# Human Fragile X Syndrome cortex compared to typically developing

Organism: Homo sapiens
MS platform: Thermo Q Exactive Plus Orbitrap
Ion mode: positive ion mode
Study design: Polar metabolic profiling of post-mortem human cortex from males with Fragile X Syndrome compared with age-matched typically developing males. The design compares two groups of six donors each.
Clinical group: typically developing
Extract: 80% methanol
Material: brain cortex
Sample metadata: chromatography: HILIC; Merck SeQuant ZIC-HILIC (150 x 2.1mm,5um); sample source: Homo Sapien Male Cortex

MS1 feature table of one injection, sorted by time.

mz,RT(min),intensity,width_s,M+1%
304.056,2.09,3.0e5,7,-
486.292,2.09,2.7e5,7,-
434.196,2.09,2.4e5,6,-
243.134,2.09,2.3e5,17,-
201.160,2.09,2.0e5,19,-
228.123,2.09,1.1e5,33,-
126.092,2.11,2.4e5,22,-
365.182,2.11,1.1e5,16,56
163.123,2.11,8.2e4,15,-
183.149,2.11,7.4e4,33,-
295.165,2.14,2.1e5,26,-
460.239,2.14,8.7e4,10,-
308.091,2.14,8.4e4,28,-
206.154,2.14,7.9e4,49,-
165.112,2.14,6.6e4,17,-
260.186,2.16,6.1e5,22,17
217.155,2.16,5.0e5,32,12
186.058,2.16,2.7e5,39,-
212.091,2.16,2.3e5,13,-
235.058,2.16,2.2e5,15,-
520.313,2.16,1.8e5,19,-
186.132,2.16,9.3e4,15,-
279.101,2.16,8.7e4,105,-
122.097,2.16,6.3e4,49,-
123.041,2.19,1.9e5,51,-
184.060,2.19,1.7e5,17,-
237.123,2.19,1.4e5,28,-
212.084,2.19,1.3e5,36,-
330.202,2.19,9.1e4,41,-
759.636,2.19,5.5e4,9,-
195.088,2.19,5.2e4,15,-
190.053,2.21,2.7e5,31,-
174.112,2.21,1.0e5,70,-
219.080,2.21,9.7e4,25,-
304.212,2.21,8.7e4,28,-
129.139,2.21,6.1e4,26,-
168.102,2.21,5.8e4,41,-
233.078,2.21,5.6e4,10,-
235.111,2.21,5.2e4,25,-
119.086,2.23,5.6e5,35,-
212.106,2.23,9.2e4,12,-
199.169,2.23,5.0e4,62,-
174.076,2.26,1.7e5,35,-
161.060,2.26,6.2e4,15,-
212.128,2.26,5.4e4,7,-
158.081,2.26,5.0e4,16,-
120.066,2.26,4.5e4,20,-
171.102,2.26,4.2e4,9,-
222.079,2.28,2.7e5,35,-
232.191,2.28,2.3e5,77,-
145.032,2.28,1.7e5,42,-
154.086,2.28,1.1e5,62,-
178.036,2.28,7.0e4,41,-
420.332,2.28,4.3e4,19,-
202.053,2.31,1.1e5,45,-
156.102,2.31,1.1e5,145,-
99.027,2.31,5.8e4,38,-
227.175,2.31,5.2e4,20,-
194.101,2.31,5.1e4,23,-
175.131,2.31,4.8e4,42,-
224.914,2.33,1.5e5,17,-
226.913,2.33,1.3e5,16,-
145.986,2.33,9.7e4,15,-
423.260,2.33,5.0e4,25,-
301.060,2.36,6.2e4,26,-
157.086,2.36,5.2e4,28,-
118.083,2.36,4.5e4,20,-
215.092,2.38,5.9e4,32,-
276.065,2.38,4.3e4,20,-
193.097,2.40,4.2e5,29,-
144.102,2.40,3.7e5,46,-
287.100,2.40,2.1e5,62,-
105.954,2.40,1.7e5,12,-
146.060,2.40,1.2e5,17,-
314.269,2.40,4.0e4,25,-
137.071,2.43,2.6e5,22,-
124.076,2.43,1.3e5,35,-
248.091,2.43,9.7e4,42,-
158.082,2.43,8.1e4,26,-
195.113,2.43,7.6e4,35,-
129.048,2.43,7.3e4,12,-
920.494,2.43,4.6e4,41,-
416.212,2.43,4.5e4,20,-
134.071,2.43,4.1e4,15,-
208.133,2.43,4.1e4,17,-
183.113,2.45,6.9e4,41,-
130.050,2.48,4.6e5,62,-
112.051,2.48,5.1e4,36,-
204.069,2.50,6.0e5,55,-
190.107,2.50,5.7e5,67,-
138.091,2.50,3.9e5,31,-
168.069,2.50,2.5e5,9,-
110.060,2.50,2.2e5,20,-
168.123,2.50,1.4e5,26,-
397.110,2.50,1.0e5,73,-
129.066,2.50,9.7e4,62,-
188.129,2.50,9.2e4,90,-
214.051,2.50,8.5e4,38,-
137.046,2.50,6.9e4,32,-
134.060,2.50,6.0e4,29,-
